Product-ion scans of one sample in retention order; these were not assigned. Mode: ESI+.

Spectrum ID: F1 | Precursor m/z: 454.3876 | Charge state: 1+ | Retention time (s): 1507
Mass              RelativeIntensity
153.1356          4.0
157.0080          8.1
167.1404          6.1
195.1513          4.8
213.1050          3.8
227.0910          9.5
241.0975          13.6
255.1369          22.9
269.1624          17.8
275.2623          22.4
283.1993          28.3
293.2781          35.8
297.2157          27.6
311.3308          31.8
325.3500          19.6
339.2767          18.2
353.3633          18.4
394.3214          7.7
395.3607          100.0
396.3992          5.4
436.3501          14.5
437.4668          11.7
//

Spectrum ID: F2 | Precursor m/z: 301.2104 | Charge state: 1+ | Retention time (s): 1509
Mass              RelativeIntensity
123.1473          4.7
161.1107          5.4
169.1942          6.0
218.0637          5.6
227.1687          3.9
231.2335          9.7
241.1708          40.7
255.2262          25.0
259.8256          5.8
266.2121          4.0
268.2086          8.3
269.2654          3.8
273.2684          6.5
282.2412          9.9
283.2132          100.0
284.1766          22.2
291.8539          16.5
//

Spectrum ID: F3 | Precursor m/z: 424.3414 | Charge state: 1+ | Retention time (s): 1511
Mass              RelativeIntensity
123.0864          4.4
179.2332          5.1
241.2769          3.6
245.2736          5.5
269.2172          3.7
295.2393          3.6
297.3614          12.2
309.3123          7.4
315.3685          4.7
337.3559          5.7
361.3170          3.6
365.4324          8.2
366.3853          12.5
379.3341          22.1
380.3808          5.0
382.3427          4.9
383.3370          8.3
389.4324          4.4
406.4173          40.7
407.3598          100.0
415.6859          3.9
417.0193          4.2
//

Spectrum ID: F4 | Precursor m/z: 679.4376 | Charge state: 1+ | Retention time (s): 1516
Mass              RelativeIntensity
184.0526          59.1
185.0992          11.4
211.2265          4.4
213.1958          3.9
301.2776          13.0
401.3720          5.4
423.3052          64.4
424.3032          7.6
491.4295          100.0
492.4821          24.0
505.4373          97.5
506.4755          23.5
581.6083          3.7
597.3296          4.2
618.6269          6.9
619.6683          15.1
621.5879          7.9
636.3602          5.9
637.4911          4.4
649.6977          3.5
661.5611          24.6
662.6462          9.2
//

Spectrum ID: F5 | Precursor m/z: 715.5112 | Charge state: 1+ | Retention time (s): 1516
Mass              RelativeIntensity
131.1476          5.3
172.9472          5.9
173.0249          5.6
176.8277          4.9
184.0730          100.0
185.0770          11.2
187.9391          5.2
369.1857          11.4
370.1861          13.3
383.9154          5.0
461.2872          5.4
521.3535          5.5
557.1989          10.4
558.2095          11.9
614.2704          54.3
670.3342          38.3
691.7949          5.9
715.5214          10.2
//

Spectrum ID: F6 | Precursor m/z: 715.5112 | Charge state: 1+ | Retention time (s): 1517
Mass              RelativeIntensity
184.1123          7.1
422.2150          4.9
459.3000          10.6
533.5807          5.1
572.4116          4.4
614.5116          20.5
617.6124          10.4
652.6747          4.6
653.7712          4.8
655.6471          27.4
656.6019          9.7
657.4988          51.6
669.5173          18.3
670.5255          100.0
672.6011          7.0
673.6365          9.3
675.6031          4.8
678.3252          4.9
684.9540          7.5
685.7687          7.0
697.4526          39.4
698.6677          20.5
//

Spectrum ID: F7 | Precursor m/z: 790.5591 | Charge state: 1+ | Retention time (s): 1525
Mass              RelativeIntensity
184.0985          16.8
550.5157          9.2
605.6864          100.0
649.7749          7.5
686.8687          2.0
730.6627          3.2
731.6985          4.3
736.4313          2.6
754.7872          27.0
772.0267          8.1
772.7175          90.6
773.7734          19.1
//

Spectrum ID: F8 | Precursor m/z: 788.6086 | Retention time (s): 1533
Mass              RelativeIntensity
183.9736          46.7
221.1296          2.5
309.1830          2.7
357.3080          5.4
358.3373          2.3
364.3644          2.8
371.1718          2.5
397.3796          2.7
425.3118          3.1
547.4952          6.4
548.4138          2.6
603.6144          17.0
647.6223          7.5
660.6897          2.4
683.6171          2.8
717.5767          2.3
727.5772          6.0
729.5629          19.7
730.6476          3.0
752.6165          8.2
770.6326          100.0
771.6667          96.1
//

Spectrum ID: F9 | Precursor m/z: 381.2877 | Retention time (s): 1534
Mass              RelativeIntensity
143.1169          1.5
146.1042          1.5
163.1448          1.5
214.7872          1.2
269.1130          1.5
282.2777          2.6
319.1415          3.1
320.1661          2.0
338.2538          6.0
350.6659          1.4
356.2647          7.7
381.2876          100.0
//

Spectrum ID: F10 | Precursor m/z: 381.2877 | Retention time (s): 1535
Mass              RelativeIntensity
109.0427          2.2
143.1513          4.1
252.8326          2.7
320.2956          5.6
321.2430          86.4
322.2455          12.9
323.2583          5.4
336.2397          2.2
338.3535          31.2
340.2953          100.0
341.9225          4.2
356.2694          6.5
357.3604          9.0
358.3591          38.0
363.3148          50.8
364.6637          2.9
376.1225          3.1
//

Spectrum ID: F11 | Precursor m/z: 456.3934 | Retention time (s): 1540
Mass              RelativeIntensity
144.1012          1.1
276.2741          0.7
283.1884          0.7
284.1940          0.9
293.2830          0.5
294.2871          1.4
298.2110          0.6
312.2268          0.8
313.2299          0.5
327.2418          0.6
340.2581          0.6
396.3194          3.4
397.3213          4.1
456.3944          100.0
//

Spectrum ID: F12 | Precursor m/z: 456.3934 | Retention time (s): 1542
Mass              RelativeIntensity
139.0764          8.9
269.3107          14.0
270.3059          23.3
276.3102          21.7
282.0668          14.6
295.3070          11.8
297.3546          9.3
298.2967          25.4
299.3287          20.7
312.3291          26.4
313.3467          15.7
325.3321          9.1
326.2616          21.1
327.3564          17.3
340.3334          23.6
354.3885          13.1
393.7168          17.0
396.3466          95.1
397.4238          100.0
438.3398          41.6
439.4912          30.2
447.9862          16.2
//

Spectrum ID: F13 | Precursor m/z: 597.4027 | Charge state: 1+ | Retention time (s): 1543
Mass              RelativeIntensity
169.9150          2.1
193.9967          2.6
219.1740          100.0
261.1278          3.0
298.2824          3.9
301.2104          15.3
311.8167          2.1
340.2506          3.6
341.2485          9.8
358.2607          4.6
359.2580          13.2
383.9047          2.4
499.3493          4.9
//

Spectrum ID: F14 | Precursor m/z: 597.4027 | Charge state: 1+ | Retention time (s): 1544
Mass              RelativeIntensity
203.2557          2.1
219.1031          100.0
219.8721          2.1
340.2656          3.7
341.2856          15.1
359.3094          2.7
499.5368          4.6
524.5074          2.0
536.8667          2.7
537.5536          21.5
539.5731          2.2
555.5306          13.3
579.6842          4.9
580.4994          15.2
//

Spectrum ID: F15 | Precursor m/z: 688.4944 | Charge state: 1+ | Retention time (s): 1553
Mass              RelativeIntensity
184.0207          100.0
184.8975          6.3
227.2098          4.7
392.6526          2.5
397.3105          34.0
404.2963          2.1
415.3721          21.7
483.4972          22.6
505.6161          5.6
547.8777          6.6
586.7006          2.3
591.4732          3.0
628.8030          7.4
629.5284          20.1
630.5059          10.5
645.4548          2.6
653.6840          38.9
656.5959          4.7
657.6870          2.5
670.5834          25.3
671.6420          57.9
679.8604          4.8
//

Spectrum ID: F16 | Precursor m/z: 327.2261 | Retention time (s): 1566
Mass              RelativeIntensity
109.0661          7.4
133.0780          12.9
159.1873          7.1
161.1785          7.3
175.0665          14.0
177.0775          19.0
197.1293          6.7
199.2421          8.1
223.9533          8.1
239.1796          15.9
251.0740          97.6
253.1628          21.4
259.2804          8.5
267.2442          51.9
268.1646          15.3
271.1581          10.4
281.3221          33.9
284.3114          33.1
285.1011          16.3
291.2163          10.9
309.1922          100.0
310.1367          17.0
//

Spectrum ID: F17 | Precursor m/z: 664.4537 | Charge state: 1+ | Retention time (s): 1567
Mass              RelativeIntensity
183.9831          100.0
336.2507          2.9
383.1820          2.2
480.4672          2.4
520.3629          2.4
523.5849          5.5
524.4412          2.2
532.2566          2.3
603.4165          3.0
604.6656          2.5
605.4995          3.2
606.5876          4.8
608.6132          3.8
620.5881          4.3
632.5213          6.1
634.9223          5.5
646.5281          24.4
647.5174          6.6
//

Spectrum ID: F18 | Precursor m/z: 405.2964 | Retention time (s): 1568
Mass              RelativeIntensity
193.1953          4.3
195.0514          4.3
275.2735          2.7
307.2585          4.0
335.1278          6.7
345.2419          100.0
346.2419          35.0
347.3197          13.9
348.3005          2.9
361.3994          6.7
363.4109          2.1
387.3968          25.2
388.3390          10.1
//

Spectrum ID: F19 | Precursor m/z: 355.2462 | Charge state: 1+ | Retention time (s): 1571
Mass              RelativeIntensity
100.9711          11.2
103.0634          13.5
185.0655          10.4
195.1984          9.4
228.1276          9.6
237.2478          22.1
241.2209          15.4
245.2834          24.4
247.2961          15.2
249.1747          10.7
253.1553          9.2
267.1692          47.6
268.9940          10.5
273.2439          15.6
289.3337          48.7
295.3585          57.7
309.1631          28.9
312.2268          11.1
313.2733          26.1
325.2279          28.5
337.4025          100.0
338.3887          10.1
//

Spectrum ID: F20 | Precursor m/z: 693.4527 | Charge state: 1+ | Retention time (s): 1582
Mass              RelativeIntensity
211.1711          3.3
227.0867          2.7
249.1306          2.6
437.2652          38.8
438.2931          8.5
505.4375          100.0
506.4466          22.7
//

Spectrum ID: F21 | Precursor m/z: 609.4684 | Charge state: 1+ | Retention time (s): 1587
Mass              RelativeIntensity
183.9797          25.4
267.0979          17.2
327.2778          13.6
341.3920          13.2
342.3035          13.7
355.1024          100.0
392.3422          21.6
465.5071          18.4
467.7873          16.0
468.4627          73.6
489.4398          14.3
548.4065          44.7
549.2332          32.7
551.5596          26.2
559.3583          14.2
565.5305          12.6
567.5293          15.6
577.5390          17.5
579.3177          18.3
580.4514          20.4
591.3420          79.3
592.4727          39.2
//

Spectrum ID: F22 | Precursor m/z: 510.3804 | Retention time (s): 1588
Mass              RelativeIntensity
104.1373          2.2
124.9903          2.5
167.9766          7.8
181.0381          11.2
182.0832          3.2
184.0715          5.5
240.2020          19.6
241.1359          12.8
365.4117          2.4
375.9646          2.1
449.3620          100.0
450.3824          7.4
479.6996          2.6
492.4989          10.4
493.5999          6.2
//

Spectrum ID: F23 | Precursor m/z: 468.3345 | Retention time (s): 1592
Mass              RelativeIntensity
294.3150          65.3
295.3183          47.1
296.3217          100.0
312.3255          21.8
313.3290          17.9
314.3320          53.4
392.2935          2.3
393.2956          4.8
394.2976          20.0
426.2416          2.8
448.3194          2.5
449.3203          4.7
450.3240          49.7
468.3347          58.3
//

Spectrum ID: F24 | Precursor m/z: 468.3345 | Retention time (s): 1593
Mass              RelativeIntensity
312.3882          9.5
425.4204          3.9
448.4343          5.0
449.4651          52.1
450.4384          100.0
451.5532          3.8
//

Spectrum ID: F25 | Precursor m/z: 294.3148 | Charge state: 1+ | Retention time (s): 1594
Mass              RelativeIntensity
69.0951           8.3
84.0664           18.7
95.0976           10.3
111.0451          19.0
165.1426          22.5
182.0766          19.2
194.2484          8.2
195.1814          8.1
204.8730          10.7
210.2244          11.0
221.1642          15.9
223.1029          11.1
224.1928          6.9
233.0315          8.6
234.1790          34.2
235.0261          30.4
238.2542          7.4
252.2238          13.4
262.2485          20.9
276.2563          96.6
277.3091          100.0
289.8975          7.4
//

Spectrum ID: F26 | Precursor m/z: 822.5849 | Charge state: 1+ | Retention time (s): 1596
Mass              RelativeIntensity
184.0059          18.5
490.4448          2.4
637.6061          2.8
650.5217          91.6
681.5023          3.4
704.5663          100.0
754.7053          20.1
761.7028          2.9
763.6372          7.8
772.6370          81.4
778.7012          2.8
779.6746          25.0
786.7127          16.4
790.6579          51.4
791.7830          2.5
804.6605          50.3
805.4310          3.0
//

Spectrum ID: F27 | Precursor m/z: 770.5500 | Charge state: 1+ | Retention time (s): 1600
Mass              RelativeIntensity
184.0729          40.6
194.9901          4.1
220.0215          12.3
238.0322          2.4
389.2297          2.5
403.2085          7.2
407.2404          4.3
427.2445          2.9
445.2558          44.4
446.2523          2.1
459.2349          100.0
463.2663          37.6
477.2453          5.8
481.2768          8.4
488.2974          45.4
502.2776          2.1
506.3082          9.2
709.5002          6.6
727.5112          51.3
//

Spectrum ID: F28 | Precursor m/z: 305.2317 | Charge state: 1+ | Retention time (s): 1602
Mass              RelativeIntensity
89.0261           7.2
95.1165           8.2
137.0000          32.1
151.1011          6.9
175.1686          18.9
179.1846          29.9
191.2091          10.9
193.1748          16.1
213.0586          8.7
216.2209          16.2
229.1882          13.4
243.2607          12.4
245.2122          25.3
245.8899          10.5
249.0550          11.0
260.8954          11.1
263.1003          24.1
270.2751          18.8
275.7381          14.2
284.2256          7.4
287.3360          100.0
296.3170          14.3
//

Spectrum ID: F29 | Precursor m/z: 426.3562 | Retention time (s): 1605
Mass              RelativeIntensity
135.1183          2.8
157.0241          2.5
227.2746          2.6
241.1414          3.6
247.2390          6.1
255.1746          7.6
265.1820          17.3
269.2381          6.9
283.1869          13.1
285.9994          2.4
297.2300          7.4
311.3234          5.8
323.2734          2.7
325.2408          2.7
366.2645          100.0
367.2867          79.1
368.3475          7.5
382.0912          5.7
395.1403          2.2
397.0218          2.7
408.4113          9.5
409.3896          8.3
//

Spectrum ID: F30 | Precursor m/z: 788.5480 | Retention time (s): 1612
Mass              RelativeIntensity
184.0372          56.3
364.3339          2.8
425.3923          2.4
506.4243          4.6
530.2771          2.6
548.4946          2.9
603.6806          18.2
647.7923          6.5
648.7032          4.3
688.6909          7.7
727.6193          2.7
728.6447          3.0
729.7084          9.7
734.7415          2.2
752.6512          4.8
756.7131          2.0
770.6992          100.0
771.7493          3.0
//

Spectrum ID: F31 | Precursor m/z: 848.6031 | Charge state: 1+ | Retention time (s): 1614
Mass              RelativeIntensity
183.9719          18.2
392.3832          7.9
564.4621          2.8
566.3903          5.8
608.3130          3.4
663.6782          4.9
671.8693          3.1
676.6314          100.0
707.7316          8.3
725.7309          3.1
730.7247          90.1
760.6609          6.7
780.7360          20.6
787.6188          3.1
789.6884          6.9
794.6679          4.0
797.7814          2.5
798.7286          68.8
812.6907          25.2
816.7106          44.6
830.6785          75.4
831.5560          3.1
//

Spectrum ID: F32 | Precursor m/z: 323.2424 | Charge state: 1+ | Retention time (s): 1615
Mass              RelativeIntensity
109.0826          7.1
123.1123          8.5
153.1732          4.3
155.1709          5.0
157.0690          5.6
166.1366          6.4
175.1954          7.2
181.0753          8.1
193.1167          12.0
195.1849          11.1
199.1581          10.4
223.2198          5.0
225.1764          8.8
231.2130          7.2
263.1213          20.2
265.3006          10.1
267.2847          6.3
287.2814          29.0
305.3268          100.0
306.2977          6.6
307.2800          7.1
314.3884          6.0
//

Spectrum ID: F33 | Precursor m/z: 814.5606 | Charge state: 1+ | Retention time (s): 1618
Mass              RelativeIntensity
184.0446          14.6
574.5143          2.4
629.7344          5.2
673.5854          7.0
674.5649          6.1
714.6122          14.2
754.6219          2.3
755.7152          6.2
778.7372          6.7
795.6068          2.2
796.7350          100.0
797.7906          2.0
//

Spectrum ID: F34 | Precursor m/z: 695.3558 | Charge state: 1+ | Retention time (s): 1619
Mass              RelativeIntensity
102.0700          5.4
102.0747          5.4
152.0455          6.2
184.0730          100.0
185.0775          8.1
234.1715          5.9
298.0025          6.7
328.2287          8.6
555.0213          6.4
575.5503          5.6
606.8843          6.8
637.3399          10.5
638.3541          5.8
//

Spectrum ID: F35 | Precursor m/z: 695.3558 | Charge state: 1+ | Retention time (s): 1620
Mass              RelativeIntensity
184.1480          36.5
413.0011          7.8
426.2312          9.7
497.5781          11.1
506.5023          17.2
551.4604          7.6
559.5839          7.6
570.4720          13.9
571.7394          23.4
593.6172          9.2
598.4948          18.2
610.6447          9.8
613.3832          9.1
635.4869          40.3
637.4852          100.0
651.0963          14.0
652.3662          15.7
663.6907          21.1
668.9532          24.2
676.6459          20.5
677.7081          23.8
687.1490          8.1
//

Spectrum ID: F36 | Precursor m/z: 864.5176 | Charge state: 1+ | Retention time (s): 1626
Mass              RelativeIntensity
95.0853           3.0
107.0495          2.6
109.1008          3.8
121.0648          4.5
159.0801          4.8
163.0750          6.5
175.0753          3.4
177.0906          4.1
184.0730          100.0
187.0760          3.5
205.0864          2.7
248.1277          5.2
267.2679          3.1
310.3095          3.8
341.3043          35.1
395.3152          11.4
439.3401          5.2
533.3832          10.9
545.3796          4.3
563.3939          36.7
577.4072          6.8
681.5080          3.5
//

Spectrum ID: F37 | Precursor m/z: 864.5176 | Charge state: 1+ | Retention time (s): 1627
Mass              RelativeIntensity
184.1271          8.9
341.3979          39.8
439.4614          15.6
507.5391          8.2
533.4792          100.0
545.5259          12.6
563.5269          43.8
571.5116          30.6
577.5422          38.0
656.6336          21.5
668.5645          17.8
679.7402          8.1
682.6888          11.9
686.6448          28.3
704.5477          35.6
705.5433          13.9
718.6506          9.5
723.6899          70.6
804.6445          8.7
805.6751          11.5
830.7072          9.1
846.6439          85.6
//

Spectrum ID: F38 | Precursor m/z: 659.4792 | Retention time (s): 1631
Mass              RelativeIntensity
229.7625          6.9
265.1907          3.9
273.8583          4.2
356.0233          6.3
385.3482          7.6
488.0172          6.7
518.5536          87.2
524.9945          12.6
532.1865          5.4
549.8375          4.0
600.4846          5.0
601.5770          9.4
607.1133          4.1
616.6853          5.9
618.2530          4.9
623.5320          4.6
629.1877          7.7
641.5833          100.0
642.6481          15.2
650.3325          5.4
651.0668          46.1
651.7206          21.6
//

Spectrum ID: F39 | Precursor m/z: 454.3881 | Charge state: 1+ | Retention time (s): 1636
Mass              RelativeIntensity
157.0229          8.3
195.1755          3.8
213.1889          5.6
223.2443          4.0
227.1673          7.9
241.2152          7.3
255.1413          15.7
269.1674          21.6
283.2845          23.7
293.3626          16.4
297.2796          20.9
311.2518          23.4
325.2628          28.8
339.2469          16.3
353.4252          6.3
395.3697          100.0
396.4329          10.5
413.2264          5.0
436.3978          19.3
437.4830          25.9
445.1293          3.5
446.5221          3.4
//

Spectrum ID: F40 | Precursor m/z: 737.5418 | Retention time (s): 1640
Mass              RelativeIntensity
184.0603          32.1
225.1684          5.0
449.4344          13.1
467.4128          100.0
481.4595          3.6
495.5595          3.6
552.2573          4.3
566.3001          4.6
596.8921          5.3
611.6058          7.0
613.9171          5.6
637.7335          5.8
660.5377          3.2
669.9248          5.4
677.3814          3.2
679.7137          5.0
688.7026          3.1
693.6520          3.3
705.7764          5.4
706.9379          3.6
719.7141          75.6
720.6973          5.4
//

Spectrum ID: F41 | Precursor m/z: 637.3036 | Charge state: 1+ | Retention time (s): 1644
Mass              RelativeIntensity
337.0392          7.9
353.2758          2.4
377.9625          2.5
393.1400          31.3
413.2021          3.4
449.3437          4.7
469.2426          9.5
496.5856          5.5
502.9177          3.5
525.2999          14.0
581.3608          100.0
619.4855          14.7
620.5852          2.1
629.0847          19.6
//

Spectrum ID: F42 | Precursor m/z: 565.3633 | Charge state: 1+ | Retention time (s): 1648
Mass              RelativeIntensity
274.1125          8.5
383.3547          9.7
385.3720          11.2
392.4116          55.9
393.3306          100.0
435.2980          31.7
436.6878          7.4
451.0075          14.7
463.4605          13.9
465.8298          12.5
471.2777          7.3
491.9060          12.3
505.0273          19.9
505.6588          13.2
506.3408          7.8
507.4698          13.9
509.3046          33.0
523.3463          13.2
535.3665          13.7
547.4874          98.5
548.4788          47.8
557.7701          14.5
//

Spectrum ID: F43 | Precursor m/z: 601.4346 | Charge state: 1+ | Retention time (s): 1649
Mass              RelativeIntensity
413.3824          100.0
525.4895          24.3
542.5393          8.6
543.4798          55.9
583.6060          2.3
584.6396          2.2
//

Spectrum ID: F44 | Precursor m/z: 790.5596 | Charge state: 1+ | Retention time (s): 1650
Mass              RelativeIntensity
184.0595          17.9
605.7222          84.9
649.7419          5.5
731.8438          4.6
754.7221          5.6
772.7217          100.0
773.8559          2.2
//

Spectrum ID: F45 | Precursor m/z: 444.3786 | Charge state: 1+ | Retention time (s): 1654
Mass              RelativeIntensity
123.0025          10.1
215.2307          9.9
278.2627          10.3
285.3330          11.0
286.3099          9.5
325.3752          10.3
358.2709          11.0
361.3972          12.0
383.6759          28.2
384.4669          33.0
385.3954          29.6
386.1692          19.0
387.3127          9.8
388.9701          16.2
399.7298          13.6
414.7535          14.6
419.1749          13.2
426.4323          100.0
427.4363          64.2
429.4584          16.2
434.6938          17.4
435.9366          10.0
//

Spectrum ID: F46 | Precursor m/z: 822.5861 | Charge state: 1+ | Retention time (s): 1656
Mass              RelativeIntensity
184.0252          23.4
637.5573          5.0
650.5944          94.5
681.6985          2.2
690.7416          2.7
704.6042          100.0
705.2826          4.6
754.7472          20.2
761.4827          2.7
763.6262          8.8
772.7312          94.2
779.6312          2.8
786.7515          24.8
790.7123          60.8
804.6978          69.9
//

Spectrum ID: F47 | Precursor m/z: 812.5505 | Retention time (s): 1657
Mass              RelativeIntensity
184.0017          32.0
184.8598          2.2
313.2089          2.2
480.5284          3.6
572.5231          4.3
627.7137          17.3
629.7244          2.4
653.6929          3.2
671.6954          22.1
689.0166          2.3
712.6351          2.9
725.7451          2.3
735.7894          2.8
751.7380          3.5
752.7259          8.8
753.7209          27.9
769.7405          3.5
776.7443          12.6
780.7227          2.2
794.7286          100.0
795.8394          3.9
//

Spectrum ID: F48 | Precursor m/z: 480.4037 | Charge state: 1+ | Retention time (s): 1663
Mass              RelativeIntensity
111.1301          42.9
135.1663          40.3
157.0429          47.9
161.1269          40.0
175.1224          34.8
217.1603          35.9
221.2714          51.3
241.1069          64.6
255.1469          54.3
269.1911          72.6
283.1703          92.9
297.2552          48.8
301.3512          86.1
309.2950          44.9
311.3285          73.4
323.3150          53.1
325.3196          75.8
337.3246          60.8
339.2592          59.3
351.3684          44.2
421.4344          53.2
462.5302          100.0
//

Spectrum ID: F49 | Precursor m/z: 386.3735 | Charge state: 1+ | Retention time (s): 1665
Mass              RelativeIntensity
109.0947          16.7
225.0732          15.5
237.2111          13.8
243.1023          20.3
273.1994          17.3
282.0995          17.8
293.1615          13.7
294.2128          14.8
297.3233          44.9
299.3483          16.7
325.3032          16.7
326.3098          20.8
327.2809          80.5
338.3981          18.0
342.2415          25.0
344.2450          23.7
345.1537          37.2
351.3148          30.8
352.3217          18.7
368.3928          76.1
369.3655          100.0
377.7962          15.5
//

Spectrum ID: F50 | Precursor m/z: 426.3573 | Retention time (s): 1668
Mass              RelativeIntensity
149.1977          7.1
157.1339          7.0
166.1445          4.1
241.2426          10.2
247.2255          11.2
265.3253          25.9
266.2713          6.2
283.3237          19.9
297.3321          18.5
311.3646          12.9
313.3898          4.8
366.3883          33.1
367.3565          100.0
368.3937          11.3
381.4339          4.8
382.4152          6.3
383.1968          4.6
384.4319          7.4
385.3357          4.9
391.4230          6.1
396.2879          12.9
409.3583          7.6
//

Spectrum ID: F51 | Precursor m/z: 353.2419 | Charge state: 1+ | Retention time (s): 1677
Mass              RelativeIntensity
108.0774          7.2
111.0446          4.8
127.1114          9.1
157.1702          4.8
218.1800          4.3
221.2121          4.5
235.2934          12.5
237.2850          6.8
239.0546          6.0
243.0352          8.8
255.2213          3.6
258.1906          3.6
265.1307          4.8
293.2930          100.0
294.3396          8.2
297.3524          14.9
309.6624          3.8
310.6963          5.7
314.1407          4.6
321.3492          7.5
325.3600          18.6
335.3495          99.9
//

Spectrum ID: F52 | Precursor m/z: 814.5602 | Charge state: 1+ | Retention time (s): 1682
Mass              RelativeIntensity
183.9600          33.8
530.3672          2.5
574.4791          11.8
591.5410          3.3
629.5823          9.1
655.6277          2.7
673.7190          17.9
674.5519          28.2
714.5466          42.6
754.5650          3.9
755.6804          16.0
756.7161          2.8
770.7502          2.7
771.6757          2.1
778.6393          19.6
796.0297          4.7
796.6507          100.0
797.6640          2.9
//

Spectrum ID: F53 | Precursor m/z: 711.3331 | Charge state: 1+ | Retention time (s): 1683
Mass              RelativeIntensity
184.0580          53.9
287.1550          19.8
304.2867          12.6
369.2120          43.7
527.5231          12.9
538.6912          11.4
580.0815          12.0
612.8195          16.2
613.7236          20.8
617.5186          11.3
649.5496          14.8
650.5389          18.3
651.5771          42.9
653.4359          100.0
655.5283          27.9
658.3964          11.7
666.4604          11.5
667.4014          16.1
681.4694          12.1
692.9153          38.8
693.7499          69.6
694.6069          29.0
//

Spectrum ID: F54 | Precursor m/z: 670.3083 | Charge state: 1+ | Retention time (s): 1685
Mass              RelativeIntensity
184.0854          6.9
390.3962          5.8
479.3875          2.9
529.5690          4.6
580.5209          3.0
583.6769          3.2
585.3711          2.4
589.4583          2.0
611.4829          6.1
612.4489          3.2
614.6126          4.4
625.5740          2.3
627.5051          2.0
634.7102          3.5
635.7128          2.6
640.5656          4.0
652.7719          17.7
653.4066          100.0
654.2266          2.3
//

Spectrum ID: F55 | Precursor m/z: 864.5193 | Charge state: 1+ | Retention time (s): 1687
Mass              RelativeIntensity
107.0487          4.1
109.1008          3.9
121.0645          5.7
137.0593          3.3
149.0588          4.4
155.0105          4.8
159.0797          5.6
163.0754          9.7
175.0754          4.1
184.0731          100.0
185.0769          4.0
205.0852          4.6
248.1277          6.4
266.1358          3.8
267.2681          3.9
341.3042          45.8
395.3157          11.7
533.3837          13.0
545.3820          5.2
563.3926          21.1
577.4091          3.3
681.5021          5.9
//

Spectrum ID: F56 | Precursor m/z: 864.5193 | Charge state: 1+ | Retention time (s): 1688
Mass              RelativeIntensity
341.4212          52.2
439.4377          16.7
464.5078          19.2
533.4623          79.9
545.5964          18.8
559.5648          20.9
563.3770          36.4
571.4829          30.9
577.4976          34.5
656.5767          31.6
668.5255          24.0
674.5613          24.1
675.5886          11.4
682.4651          13.8
686.4835          13.9
694.5066          13.6
704.5159          31.6
705.6767          12.0
718.5369          11.0
723.5944          65.1
828.6653          10.2
846.6090          100.0
//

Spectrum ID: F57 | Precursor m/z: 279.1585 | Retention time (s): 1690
Mass              RelativeIntensity
148.0857          3.8
148.9538          21.7
167.0710          15.0
191.0473          2.0
195.1834          3.0
205.0794          100.0
219.0756          5.7
244.1644          2.9
261.2988          26.0
262.1569          7.4
//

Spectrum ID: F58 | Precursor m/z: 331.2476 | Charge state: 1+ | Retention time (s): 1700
Mass              RelativeIntensity
98.9665           23.9
143.1089          38.5
147.0753          26.0
170.2209          8.2
177.0362          10.9
183.1802          28.7
207.2620          24.6
213.1972          10.2
244.0685          11.1
245.0751          41.2
249.1881          29.9
253.0146          80.7
255.1540          100.0
272.3224          69.9
287.1343          8.8
290.0411          17.6
299.3200          13.2
303.3481          46.2
314.3902          51.5
//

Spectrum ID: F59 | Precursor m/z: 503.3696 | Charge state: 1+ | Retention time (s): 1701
Mass              RelativeIntensity
236.0894          3.1
347.3938          2.4
362.3138          5.3
377.2523          4.0
385.4579          3.7
389.4135          2.6
415.4182          4.5
443.3185          19.2
444.4146          5.5
445.3201          3.6
459.2830          3.3
460.2547          2.1
461.2427          2.6
485.4431          100.0
486.4042          47.8
//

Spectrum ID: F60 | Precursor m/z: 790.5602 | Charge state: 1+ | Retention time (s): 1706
Mass              RelativeIntensity
183.9978          17.8
605.6786          44.6
649.6798          4.8
650.6550          2.5
690.6558          5.2
754.7578          7.6
772.6886          100.0
//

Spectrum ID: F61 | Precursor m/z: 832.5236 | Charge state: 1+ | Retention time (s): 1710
Mass              RelativeIntensity
184.0615          9.5
310.3453          3.8
340.2692          4.8
341.3475          14.2
464.4637          12.5
573.5460          25.2
591.5444          6.2
637.6763          4.1
647.7085          4.2
655.7117          15.0
673.6179          19.5
691.5897          27.2
696.7994          5.5
714.5791          8.1
744.6854          11.5
773.6978          6.0
778.7426          6.0
780.7586          4.8
796.5679          23.6
798.7288          21.2
814.6424          100.0
815.7281          4.2
//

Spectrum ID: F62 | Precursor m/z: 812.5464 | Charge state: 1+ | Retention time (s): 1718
Mass              RelativeIntensity
184.0844          37.5
185.0570          2.3
390.3885          2.4
519.4278          2.7
535.4695          2.7
572.7125          3.1
627.7620          16.2
629.8057          5.3
653.7773          9.9
671.6855          18.3
688.7235          2.7
735.6252          2.8
751.6000          3.0
752.7441          3.4
753.6597          42.0
754.7247          5.5
768.7167          3.6
769.6448          2.4
776.7799          11.2
780.6159          2.5
794.6869          100.0
795.5752          7.0
//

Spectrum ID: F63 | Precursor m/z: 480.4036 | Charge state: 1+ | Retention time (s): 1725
Mass              RelativeIntensity
111.1366          2.8
227.1613          4.1
241.1524          3.1
255.2529          8.3
269.2189          4.9
281.3090          3.8
283.3008          4.5
295.2744          3.8
297.2204          4.5
301.2585          4.4
325.3823          3.0
326.4019          4.0
337.1966          2.4
339.3422          9.0
351.2877          5.3
412.6665          2.5
420.4005          2.8
444.4781          2.9
461.8086          2.4
462.4629          34.4
463.4798          100.0
471.2792          2.5
//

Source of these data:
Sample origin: Papio anubis
Instrument: LTQ Orbitrap Velos (Thermo Scientific)
Preparation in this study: Lipid extraction from fetal left ventricle tissue; nanoACQUITY UPLC HSS T3 reverse-phase column, positive ESI, LTQ Orbitrap Velos, m/z 200-2000.
Sample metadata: material: fetal cardiac tissue
Dataset: MetaboLights MTBLS426 - GNPS Sexual dimorphism in the fetal cardiac response to maternal nutrient restriction.
MassIVE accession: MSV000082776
